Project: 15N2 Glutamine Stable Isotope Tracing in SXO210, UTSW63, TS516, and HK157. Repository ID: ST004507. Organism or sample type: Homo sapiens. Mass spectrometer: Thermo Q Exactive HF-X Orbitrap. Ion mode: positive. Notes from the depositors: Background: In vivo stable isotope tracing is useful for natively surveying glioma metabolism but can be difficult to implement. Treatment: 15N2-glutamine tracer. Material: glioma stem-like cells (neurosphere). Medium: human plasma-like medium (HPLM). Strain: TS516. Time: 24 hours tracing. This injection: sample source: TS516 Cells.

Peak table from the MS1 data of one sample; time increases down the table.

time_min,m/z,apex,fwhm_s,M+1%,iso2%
11.77,156.990,2.3e4,18,-,-
11.79,392.873,3.5e4,23,-,-
11.79,250.037,2.8e4,22,-,-
11.79,218.936,2.5e4,33,-,-
11.81,90.074,4.9e4,11,-,-
11.81,121.101,2.7e4,18,-,-
11.81,122.073,2.7e4,52,-,-
11.81,510.838,2.2e4,41,-,-
11.83,115.086,1.3e5,23,-,-
11.83,122.106,5.9e4,46,-,-
11.83,195.122,2.8e4,41,-,-
11.83,239.105,2.4e4,11,-,-
11.85,394.946,2.4e4,34,-,-
11.85,224.062,2.4e4,23,-,-
11.85,460.821,2.2e4,11,-,-
11.87,404.175,2.3e4,40,-,-
11.87,194.154,2.3e4,5,-,-
11.87,167.079,2.3e4,9,-,-
11.89,315.066,2.5e4,43,-,-
11.89,235.080,2.2e4,20,-,-
11.91,159.112,2.8e4,46,-,-
11.91,114.892,2.6e4,90,-,-
11.93,122.096,3.3e4,25,-,-
11.93,194.997,3.1e4,14,-,-
11.95,509.193,4.1e4,22,-,-
11.97,487.212,1.6e5,23,23,-
11.97,228.195,3.2e4,74,-,-
11.99,132.076,2.3e5,6,-,-
11.99,145.008,3.1e4,9,-,-
12.01,90.074,2.9e4,7,-,-
12.01,122.073,2.6e4,37,-,-
12.01,134.117,2.4e4,12,-,-
12.01,300.859,2.3e4,66,-,-
12.01,156.113,2.2e4,15,-,-
12.03,118.064,2.5e4,14,-,-
12.03,157.097,2.2e4,20,-,-
12.03,139.987,2.1e4,44,-,-
12.04,171.131,4.0e4,29,-,-
12.04,296.102,2.5e4,22,-,-
12.04,476.796,2.3e4,23,-,-
12.06,193.001,6.2e4,32,-,-
12.06,206.066,3.0e4,32,-,-
12.06,184.144,2.9e4,30,-,-
12.06,383.043,2.2e4,11,-,-
12.06,370.120,2.2e4,22,-,-
12.08,117.066,3.7e4,11,-,-
12.08,90.074,3.6e4,7,-,-
12.08,178.035,2.5e4,60,-,-
12.10,194.854,2.4e4,19,-,-
12.12,162.906,7.9e4,19,-,-
12.12,178.880,4.1e4,16,-,-
12.12,456.816,3.1e4,15,-,-
12.12,241.091,2.5e4,15,-,-
12.12,802.755,2.4e4,7,-,-
12.12,204.097,2.3e4,26,-,-
12.14,200.862,6.3e4,26,-,-
12.14,512.783,3.0e4,20,-,-
12.14,216.836,2.9e4,37,-,-
12.20,240.883,3.4e4,25,-,-
12.20,299.061,2.7e4,19,-,-
12.20,84.064,2.5e4,21,-,-
12.20,138.066,2.2e4,25,-,-
12.20,89.055,2.2e4,29,-,-
12.20,356.891,2.1e4,11,-,-
12.22,224.836,5.8e4,40,-,-
12.22,122.057,5.2e4,19,-,-
12.22,184.888,4.3e4,19,-,-
12.22,97.065,2.3e4,19,-,-
12.24,472.790,3.1e4,20,-,-
12.24,107.966,2.3e4,18,-,-
12.24,690.793,2.2e4,12,-,-
12.26,90.074,4.7e4,14,-,-
12.26,454.867,2.3e4,18,-,-
12.28,130.049,2.0e5,5,-,-
12.28,147.076,1.9e5,5,-,-
12.28,144.065,3.9e4,29,-,-
12.28,151.096,3.1e4,73,-,-
12.28,118.065,2.8e4,14,-,-
12.28,85.076,2.3e4,42,-,-
12.30,170.128,2.8e5,146,-,-
12.30,325.159,3.1e4,19,-,-
12.30,256.857,2.6e4,20,-,-
12.30,313.113,2.3e4,28,-,-
12.30,124.058,2.1e4,32,-,-
12.30,189.134,2.1e4,15,-,-
12.32,139.061,4.8e4,21,-,-
12.32,299.060,2.2e4,7,-,-
12.34,122.106,6.2e4,13,-,-
12.34,276.195,2.6e4,35,-,-
12.34,132.084,2.6e4,14,-,-
12.38,395.943,2.5e4,13,-,-
12.38,476.796,2.5e4,27,-,-
12.38,545.996,2.4e4,14,-,-
12.38,131.118,2.2e4,14,-,-
12.40,166.107,2.6e5,373,-,-
12.40,202.068,3.0e4,47,-,-
12.40,143.106,2.5e4,37,-,-
12.40,381.078,2.3e4,32,-,-
12.42,157.097,2.5e4,7,-,-
12.43,122.083,1.1e5,29,-,-
12.43,786.781,2.1e4,16,-,-
12.45,213.098,8.2e4,25,-,-
12.47,136.061,1.7e5,67,-,-
12.47,449.112,2.8e4,18,-,-
12.47,370.121,2.7e4,19,-,-
12.47,454.868,2.4e4,12,-,-
12.49,118.065,3.2e4,27,-,-
12.49,392.909,2.6e4,19,-,-
12.49,115.094,2.5e4,22,-,-
12.49,234.910,2.2e4,16,-,-
12.51,178.035,2.6e4,29,-,-
12.51,148.060,2.4e4,33,-,-
12.53,128.070,5.5e4,63,-,-
12.53,542.814,3.4e4,8,-,-
12.53,536.858,2.9e4,23,-,-
12.53,195.122,2.8e4,11,-,-
12.53,281.037,2.7e4,57,-,-
12.53,158.165,2.4e4,11,-,-
12.53,156.113,2.2e4,7,-,-
12.55,96.922,7.2e4,90,-,-
12.55,296.101,2.7e4,58,-,-
12.55,416.912,2.5e4,16,-,-
12.57,122.096,3.3e4,22,-,-
12.57,193.133,2.9e4,23,-,-
12.57,307.017,2.8e4,21,-,-
12.57,171.132,2.4e4,19,-,-
12.57,676.797,2.4e4,12,-,-
12.59,132.076,2.5e5,5,-,-
12.61,275.923,2.7e4,37,-,-
12.61,300.860,2.2e4,26,-,-
12.63,98.919,2.8e4,34,-,-
12.63,690.793,2.6e4,19,-,-
12.63,105.074,2.4e4,6,-,-
12.65,208.169,7.4e4,57,-,-
12.65,247.184,2.5e4,15,-,-
12.67,109.076,3.8e4,64,-,-
12.67,480.851,2.4e4,7,-,-
12.69,448.119,3.4e4,9,-,-
12.69,194.102,2.8e4,13,-,-
12.69,142.086,2.6e4,12,-,-
12.69,352.936,2.5e4,85,-,-
12.71,246.180,1.9e5,19,-,-
12.71,334.910,3.3e4,41,-,-
12.71,166.086,2.6e4,35,-,-
12.71,194.997,2.6e4,23,-,-
12.73,354.909,2.7e4,8,-,-
12.73,412.887,2.6e4,49,-,-
12.75,139.050,3.7e4,23,-,-
12.75,313.113,2.8e4,21,-,-
12.75,148.096,2.3e4,6,-,-
12.77,224.833,6.7e4,32,-,-
12.77,252.047,4.1e4,7,-,-
12.77,141.065,3.0e4,9,-,-
12.77,245.070,2.7e4,43,-,-
12.79,240.094,3.0e4,63,-,-
12.79,336.846,2.1e4,9,-,-
12.81,315.078,8.2e4,25,-,-
12.81,164.091,3.5e4,26,-,-
12.81,195.122,3.2e4,33,-,-
12.81,479.977,3.2e4,11,-,-
12.82,189.073,1.5e5,179,-,-
12.82,382.013,1.3e5,11,-,-
12.82,304.065,9.5e4,9,-,-
12.82,464.003,6.9e4,12,-,-
12.82,122.077,5.8e4,7,-,-
12.82,232.060,4.2e4,29,-,-
12.82,406.055,3.3e4,6,-,-
12.82,276.977,3.1e4,19,-,-
12.82,356.891,2.9e4,22,-,-
12.82,204.097,2.4e4,19,-,-
12.82,470.841,2.2e4,18,-,-
12.82,93.070,2.1e4,14,-,-
12.84,360.031,3.6e5,11,12,-
12.84,366.039,1.8e5,11,12,-
12.84,403.995,8.7e4,8,-,-
12.84,194.044,7.8e4,8,-,-
12.84,248.034,7.6e4,53,-,-
12.84,388.021,7.4e4,11,-,-
12.84,276.070,5.7e4,9,-,-
12.84,258.060,4.2e4,8,-,-
12.84,419.968,3.2e4,6,-,-
12.84,581.971,3.2e4,8,-,-
12.84,597.946,2.9e4,6,-,-
12.84,293.097,2.4e4,21,-,-
12.84,523.940,2.4e4,9,-,-
12.84,197.053,2.1e4,30,-,-
12.86,136.061,1.7e5,8,-,-
12.86,167.996,4.3e4,39,-,-
12.86,425.977,3.6e4,8,-,-
12.86,85.084,2.9e4,19,-,-
12.86,107.085,2.6e4,48,-,-
12.86,112.112,2.3e4,16,-,-
12.86,346.046,2.3e4,27,-,-
12.86,112.954,2.1e4,18,-,-
12.88,191.076,7.6e4,19,-,-
12.88,129.102,6.1e4,25,-,-
12.88,200.058,4.5e4,22,-,-
12.88,365.206,3.5e4,7,-,-
12.88,485.985,3.3e4,8,-,-
12.88,286.054,3.1e4,11,-,-
12.88,221.071,2.8e4,11,-,-
12.88,297.099,2.5e4,6,-,-
12.90,314.917,1.2e5,124,-,-
12.90,132.076,9.3e4,6,-,-
12.90,252.048,3.6e4,11,-,-
12.90,186.039,3.4e4,8,-,-
12.90,157.097,3.2e4,21,-,-
12.90,422.863,2.4e4,20,-,-
12.90,85.028,2.2e4,19,-,-
12.92,172.975,6.5e4,29,-,-
12.92,222.984,2.9e4,33,-,-
12.92,147.080,2.7e4,14,-,-
12.94,276.961,6.6e4,35,-,-
12.94,88.112,6.4e4,76,-,-
12.94,169.094,3.3e4,7,-,-
12.96,254.979,9.1e4,37,-,-
12.96,240.094,3.5e4,15,-,-
12.96,150.026,3.0e4,40,-,-
12.96,149.059,2.3e4,54,-,-
12.96,317.003,2.3e4,22,-,-
12.98,363.045,4.1e4,21,-,-
12.98,454.876,3.9e4,26,-,-
12.98,316.954,3.3e4,44,-,-
12.98,244.932,3.2e4,33,-,-
12.98,184.073,3.0e4,13,-,-
12.98,214.983,2.9e4,20,-,-
12.98,132.085,2.5e4,8,-,-
13.00,250.024,1.4e5,33,-,-
13.00,270.953,4.6e4,32,-,-
13.00,421.172,4.0e4,95,-,-
13.00,109.101,3.9e4,53,-,-
13.00,110.060,3.6e4,49,-,-
13.00,292.935,3.6e4,46,-,-
13.00,338.340,2.6e4,25,-,-
13.02,141.066,3.2e4,34,-,-
13.02,151.115,2.8e4,13,-,-
13.02,84.064,2.7e4,22,-,-
13.02,276.195,2.2e4,8,-,-
13.04,126.970,2.4e5,39,-,-
13.04,332.047,4.2e4,11,-,-
13.04,722.741,3.7e4,7,-,-
13.04,385.027,3.5e4,18,-,-
13.04,105.042,3.2e4,8,-,-
13.04,115.094,2.8e4,11,-,-
13.06,159.112,3.2e4,39,-,-
13.06,274.943,2.5e4,12,-,-
13.06,511.855,2.5e4,14,-,-
13.08,140.985,1.8e5,35,-,-
13.08,118.110,2.6e4,153,-,-
13.10,224.831,4.3e4,9,-,-
13.10,412.887,3.4e4,13,-,-
13.10,393.907,3.0e4,18,-,-
13.10,438.883,2.4e4,12,-,-
13.12,132.076,9.2e4,8,-,-
13.14,160.096,2.8e4,39,-,-
13.14,239.105,2.6e4,15,-,-
13.14,148.060,2.2e4,13,-,-
13.16,164.091,2.1e4,7,-,-
13.16,234.910,2.1e4,13,-,-
13.18,118.065,3.3e4,19,-,-
13.18,454.867,2.8e4,32,-,-
13.18,237.993,2.7e4,37,-,-
13.18,232.997,2.4e4,32,-,-
13.19,93.021,3.9e4,19,-,-
13.19,82.945,3.2e4,14,-,-
13.19,204.097,2.1e4,7,-,-
13.21,297.081,4.9e4,23,-,-
13.21,456.811,3.3e4,5,-,-
13.21,139.050,3.2e4,34,-,-
13.21,432.887,2.9e4,14,-,-
13.21,574.760,2.2e4,11,-,-
13.23,149.023,3.2e5,316,-,-
13.23,90.074,5.6e4,25,-,-
13.23,219.026,3.6e4,82,-,-
13.23,365.206,2.1e4,12,-,-
13.25,74.097,8.5e4,18,-,-
13.25,484.827,6.6e4,103,-,-
13.25,158.922,3.3e4,78,-,-
13.25,240.094,2.2e4,5,-,-
13.27,480.852,2.9e4,12,-,-
13.27,312.943,2.7e4,41,-,-
13.29,140.001,8.2e4,15,-,-
13.29,419.314,3.1e4,25,-,-
13.29,300.861,3.0e4,11,-,-
13.29,171.131,3.0e4,21,-,-
13.29,139.988,2.8e4,37,-,-
13.29,545.997,2.6e4,29,-,-
13.31,368.999,4.1e4,27,-,-
13.31,168.945,3.8e4,14,-,-
13.31,98.919,2.7e4,34,-,-
13.31,138.074,2.1e4,7,-,-
13.33,316.949,4.9e4,58,-,-
13.33,265.007,4.4e4,22,-,-
13.33,121.101,3.6e4,21,-,-
13.33,412.887,3.4e4,76,-,-
13.33,207.158,3.2e4,58,-,-
13.33,818.727,2.6e4,11,-,-
13.35,367.910,9.7e4,88,-,-
13.35,199.038,6.1e4,53,-,-
13.35,469.852,5.2e4,93,-,-
13.35,314.146,3.9e4,16,-,-
13.35,118.065,3.7e4,7,-,-
13.35,221.070,3.1e4,33,-,-
13.35,354.909,2.4e4,8,-,-
13.35,455.813,2.4e4,29,-,-
13.37,122.107,5.8e4,22,-,-
13.37,187.126,4.6e4,32,-,-
13.37,542.813,3.2e4,20,-,-
13.37,195.122,2.6e4,15,-,-
13.37,439.839,2.5e4,11,-,-
13.37,178.035,2.4e4,21,-,-
13.39,295.102,1.7e5,151,-,-
13.39,146.081,6.0e4,41,-,-
13.39,328.160,3.5e4,15,-,-
13.39,169.133,3.4e4,58,-,-
13.39,193.133,2.8e4,28,-,-
13.39,786.781,2.3e4,12,-,-
13.41,175.126,7.7e4,14,-,-
13.41,406.849,7.4e4,93,-,-
13.41,552.832,4.6e4,75,-,-
13.41,93.070,2.4e4,28,-,-
13.41,355.943,2.1e4,8,-,-
13.43,468.853,2.6e5,175,-,-
13.43,221.016,1.4e5,94,-,-
13.43,175.124,1.1e5,12,-,-
13.43,224.832,9.0e4,15,-,-
13.43,113.107,8.0e4,69,-,-
13.43,122.084,6.5e4,7,-,-
13.43,372.100,6.0e4,15,-,-
13.43,222.083,5.8e4,14,-,-
13.43,77.071,5.4e4,46,-,-
13.43,339.969,4.6e4,19,-,-
13.43,240.995,4.1e4,40,-,-
13.43,166.086,3.7e4,40,-,-
13.43,336.943,3.7e4,47,-,-
13.43,383.216,3.6e4,71,-,-
13.43,204.097,2.8e4,9,-,-
13.43,175.101,2.4e4,13,-,-
13.43,253.096,2.3e4,10,-,-
13.43,218.948,2.2e4,5,-,-
13.43,258.951,2.2e4,9,-,-
13.45,150.112,3.4e5,147,-,-
13.45,175.114,1.6e5,14,-,-
13.45,106.086,1.5e5,91,-,-
13.45,358.960,8.2e4,120,-,-
13.45,299.061,4.0e4,22,-,-
13.45,526.811,3.5e4,46,-,-
13.45,390.981,3.3e4,48,-,-
13.45,454.868,3.1e4,9,-,-
13.45,194.997,2.4e4,12,-,-
13.45,448.834,2.4e4,14,-,-
13.47,175.122,2.5e5,19,-,-
13.47,256.983,8.3e4,84,-,-
13.47,183.061,6.4e4,60,-,-
13.47,570.788,5.4e4,78,-,-
13.47,175.105,5.1e4,27,-,-
13.47,262.110,4.1e4,131,-,-
13.47,352.970,3.6e4,75,-,-
13.47,175.110,3.6e4,15,-,-
13.47,115.086,3.2e4,29,-,-
13.47,82.026,2.9e4,21,-,-
13.47,172.096,2.4e4,10,-,-
13.47,172.116,2.2e4,8,-,-
13.49,130.097,2.0e5,22,-,-
13.49,176.115,1.6e5,21,-,-
13.49,264.011,1.2e5,106,-,-
13.49,340.949,1.0e5,131,-,-
13.49,293.003,8.4e4,67,-,-
13.49,448.115,7.0e4,74,-,-
13.49,392.873,6.3e4,32,-,-
13.49,470.850,6.1e4,29,-,-
13.49,297.959,5.9e4,88,-,-
13.49,228.231,5.0e4,32,-,-
13.49,260.906,4.5e4,25,-,-
13.49,403.178,4.4e4,10,-,-
13.49,299.923,4.2e4,39,-,-
13.49,434.866,3.8e4,22,-,-
13.49,676.798,3.8e4,48,-,-
13.49,274.943,2.6e4,18,-,-
13.49,234.917,2.6e4,13,-,-
13.49,372.070,2.5e4,33,-,-
13.49,224.907,2.5e4,9,-,-
13.49,356.891,2.4e4,9,-,-
13.51,175.075,1.5e5,23,-,-
13.51,378.899,9.2e4,103,-,-
13.51,170.096,6.7e4,49,-,-
13.51,461.899,4.7e4,41,-,-
13.51,104.107,3.7e4,22,-,-
13.51,300.859,3.3e4,47,-,-
13.51,219.082,3.1e4,18,-,-
13.51,194.102,2.6e4,28,-,-
13.51,157.108,2.4e4,9,-,-
13.51,313.112,2.2e4,10,-,-
13.53,175.115,1.7e5,20,-,-
13.53,175.113,9.8e4,7,-,-
13.53,97.039,7.6e4,71,-,-
13.53,175.126,6.3e4,17,-,-
13.53,98.060,4.8e4,19,-,-
13.53,337.940,3.5e4,7,-,-
13.53,826.713,3.3e4,32,-,-
